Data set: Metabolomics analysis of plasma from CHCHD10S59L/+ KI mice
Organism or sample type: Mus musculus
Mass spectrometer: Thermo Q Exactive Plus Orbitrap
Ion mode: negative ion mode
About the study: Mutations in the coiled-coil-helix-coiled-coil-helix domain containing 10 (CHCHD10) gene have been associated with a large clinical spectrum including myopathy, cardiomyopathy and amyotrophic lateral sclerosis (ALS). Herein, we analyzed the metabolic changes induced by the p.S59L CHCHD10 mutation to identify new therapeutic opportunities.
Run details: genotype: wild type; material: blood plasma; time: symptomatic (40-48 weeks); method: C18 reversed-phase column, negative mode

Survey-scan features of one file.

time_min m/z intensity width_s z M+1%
0.81 489.937 1.8e5 2 - -
0.81 390.001 1.6e5 2 - -
0.81 207.968 9.4e5 3 - -
0.81 242.075 6.0e5 2 - -
0.81 132.029 3.0e5 1 - -
0.81 271.004 2.6e5 2 - -
0.81 112.997 2.4e5 2 - -
0.81 214.033 2.1e5 2 - -
0.81 377.011 2.0e5 2 - -
0.81 309.023 8.2e5 4 - -
0.81 359.120 5.9e5 4 - -
0.81 168.027 4.3e5 3 - -
0.81 522.038 2.2e5 4 - -
0.81 319.977 1.9e5 2 - -
0.82 438.077 3.9e5 2 - -
0.82 569.936 3.8e5 2 - -
0.82 154.061 3.4e5 8 - -
0.82 553.962 2.2e5 1 - -
0.82 349.999 9.5e5 2 - -
0.82 334.025 7.9e5 2 - -
0.82 417.986 6.2e5 2 - -
0.82 433.960 4.9e5 2 - -
0.82 402.013 4.4e5 2 - -
0.82 365.973 4.3e5 2 - -
0.82 501.948 4.1e5 2 - -
0.82 485.974 3.5e5 2 - -
0.82 454.051 3.2e5 4 - -
0.82 156.027 2.8e5 4 - -
0.82 637.923 2.0e5 1 - -
0.82 538.012 1.9e5 2 - -
0.82 429.009 1.8e5 2 - -
0.82 258.050 1.7e5 4 - -
0.82 512.972 1.7e5 1 - -
0.82 605.999 1.6e5 2 - -
0.82 345.047 1.6e5 2 - -
0.83 370.089 1.1e6 3 - -
0.83 104.034 1.1e6 5 - -
0.83 232.026 8.4e5 2 - -
0.83 127.050 8.3e5 4 - -
0.83 277.059 6.0e5 2 - -
0.83 284.099 5.7e5 3 - -
0.83 282.011 5.3e5 2 - -
0.83 303.105 5.2e5 4 - -
0.83 283.114 5.0e5 2 - -
0.83 115.039 4.0e5 3 - -
0.83 376.998 3.8e5 2 - -
0.83 112.050 3.4e5 2 - -
0.83 125.006 2.7e5 4 - -
0.83 585.910 2.5e5 2 - -
0.83 228.064 2.5e5 3 - -
0.83 351.102 2.5e5 1 - -
0.83 361.024 2.3e5 2 - -
0.83 449.934 2.2e5 2 - -
0.83 266.037 8.9e5 2 - -
0.83 207.051 6.0e5 5 - -
0.83 354.152 5.3e5 3 - -
0.83 214.048 5.1e5 4 - -
0.83 241.023 4.8e5 2 - -
0.83 182.056 3.9e5 3 - -
0.83 73.028 3.0e5 3 - -
0.83 99.044 2.7e5 2 - -
0.83 502.002 2.6e5 4 - -
0.83 309.011 2.1e5 2 - -
0.83 590.025 2.0e5 2 - -
0.84 387.166 4.4e5 2 - -
0.84 79.956 3.2e5 5 - -
0.84 112.015 2.8e5 3 - -
0.84 125.003 2.0e5 3 - -
0.84 299.088 1.9e5 1 - -
0.84 496.997 1.6e5 2 - -
0.84 286.061 7.1e5 3 - -
0.84 128.034 6.5e5 5 - -
0.84 58.005 6.5e5 3 - -
0.84 83.013 5.5e5 3 - -
0.84 97.028 2.7e5 4 - -
0.84 293.037 2.5e5 3 - -
0.84 410.036 2.4e5 4 - -
0.84 381.111 2.2e5 4 - -
0.84 391.026 2.2e5 3 - -
0.84 205.052 2.1e5 4 - -
0.84 517.975 2.0e5 4 - -
0.84 291.989 2.0e5 5 - -
0.85 159.077 9.8e5 4 - -
0.85 99.007 8.8e5 5 - -
0.85 177.040 8.5e5 3 - -
0.85 102.026 7.6e5 3 - -
0.85 307.115 5.4e5 3 - -
0.85 480.019 5.0e5 4 - -
0.85 339.141 4.6e5 2 - -
0.85 184.915 4.2e5 4 - -
0.85 293.012 4.0e5 2 - -
0.85 386.063 3.7e5 3 - -
0.85 263.039 3.6e5 3 - -
0.85 376.973 3.0e5 2 - -
0.85 129.018 2.8e5 5 - -
0.85 155.014 2.8e5 1 - -
0.85 457.911 2.6e5 2 - -
0.85 392.948 2.4e5 2 - -
0.85 139.984 2.4e5 3 - -
0.85 103.039 2.3e5 7 - -
0.85 301.009 2.1e5 3 - -
0.85 102.055 2.1e5 5 - -
0.85 441.937 2.0e5 3 - -
0.85 394.050 2.0e5 1 - -
0.85 227.077 2.0e5 4 - -
0.85 329.011 1.9e5 1 - -
0.85 460.936 1.9e5 2 - -
0.85 444.963 1.8e5 3 - -
0.85 111.008 1.8e5 4 - -
0.85 740.467 1.6e5 4 - -
0.85 261.023 9.9e5 3 - -
0.85 267.084 8.4e5 3 - -
0.85 289.988 8.2e5 3 - -
0.85 308.986 5.4e5 2 - -
0.85 189.087 4.8e5 3 - -
0.85 301.056 4.0e5 2 - -
0.85 334.039 3.9e5 2 - -
0.85 389.923 3.2e5 3 - -
0.85 270.092 2.6e5 4 - -
0.85 495.993 2.6e5 3 - -
0.85 405.897 2.2e5 3 - -
0.85 126.011 2.2e5 4 - -
0.85 374.032 1.9e5 4 - -
0.85 200.890 1.9e5 4 - -
0.85 231.967 1.9e5 3 - -
0.85 441.980 1.9e5 4 - -
0.85 304.106 1.8e5 3 - -
0.85 414.140 1.6e5 3 - -
0.86 350.013 6.0e5 2 - -
0.86 160.061 4.9e5 3 - -
0.86 107.034 4.6e5 2 - -
0.86 307.064 4.1e5 2 - -
0.86 323.038 3.5e5 3 - -
0.86 434.013 2.7e5 3 - -
0.86 357.975 2.5e5 2 - -
0.86 454.976 2.4e5 3 - -
0.86 470.949 2.3e5 2 - -
0.86 159.029 2.0e5 5 - -
0.86 418.000 2.0e5 2 - -
0.86 473.885 1.9e5 2 - -
0.86 145.838 1.6e5 3 - -
0.86 240.998 3.3e5 2 - -
0.86 133.013 2.5e5 5 - -
0.86 147.029 2.5e5 3 - -
0.86 266.089 2.3e5 3 - -
0.86 316.983 2.3e5 2 - -
0.86 151.060 2.0e5 3 - -
0.86 280.104 2.0e5 3 - -
0.86 318.982 1.9e5 2 - -
0.86 332.029 1.8e5 2 - -
0.86 104.927 1.8e5 4 - -
0.86 255.946 1.8e5 2 - -
0.86 305.961 1.0e6 3 - -
0.86 114.030 6.4e5 3 - -
0.86 307.085 5.4e5 4 - -
0.86 215.991 5.1e5 3 - -
0.86 418.038 5.0e5 3 - -
0.86 279.027 3.1e5 3 - -
0.86 414.976 3.0e5 2 - -
0.86 97.003 2.8e5 3 - -
0.86 340.980 2.6e5 2 - -
0.86 215.042 2.5e5 2 - -
0.86 233.955 1.7e5 2 - -
0.87 331.014 8.9e5 2 - -
0.87 253.948 7.4e5 2 - -
0.87 103.919 7.2e5 3 - -
0.87 188.104 6.8e5 2 - -
0.87 362.962 5.9e5 2 - -
0.87 91.002 5.5e5 2 - -
0.87 171.946 5.2e5 4 - -
0.87 321.936 5.0e5 4 - -
0.87 373.949 4.4e5 3 - -
0.87 163.017 4.0e5 3 - -
0.87 432.993 3.1e5 2 - -
0.87 114.019 3.0e5 4 - -
0.87 402.063 2.6e5 3 - -
0.87 308.099 2.3e5 4 - -
0.87 430.950 2.2e5 2 - -
0.87 347.031 2.1e5 1 - -
0.87 385.967 2.1e5 2 - -
0.87 231.955 2.1e5 3 - -
0.87 140.980 1.9e5 3 - -
0.87 386.988 1.7e5 1 - -
0.87 148.024 1.7e5 4 - -
0.87 141.066 1.6e5 3 - -
0.87 141.018 1.6e5 5 - -
0.87 303.024 6.7e5 2 - -
0.87 271.068 6.2e5 2 - -
0.87 389.134 5.9e5 3 - -
0.87 244.963 5.3e5 2 - -
0.87 387.115 5.3e5 4 - -
0.87 196.072 4.1e5 2 - -
0.87 136.006 3.9e5 2 - -
0.87 144.066 3.4e5 2 - -
0.87 145.097 3.3e5 2 - -
0.87 267.073 2.5e5 4 - -
0.87 363.011 1.9e5 3 - -
0.87 313.098 1.8e5 2 - -
0.87 114.055 1.6e5 1 - -
0.88 278.093 4.4e5 2 - -
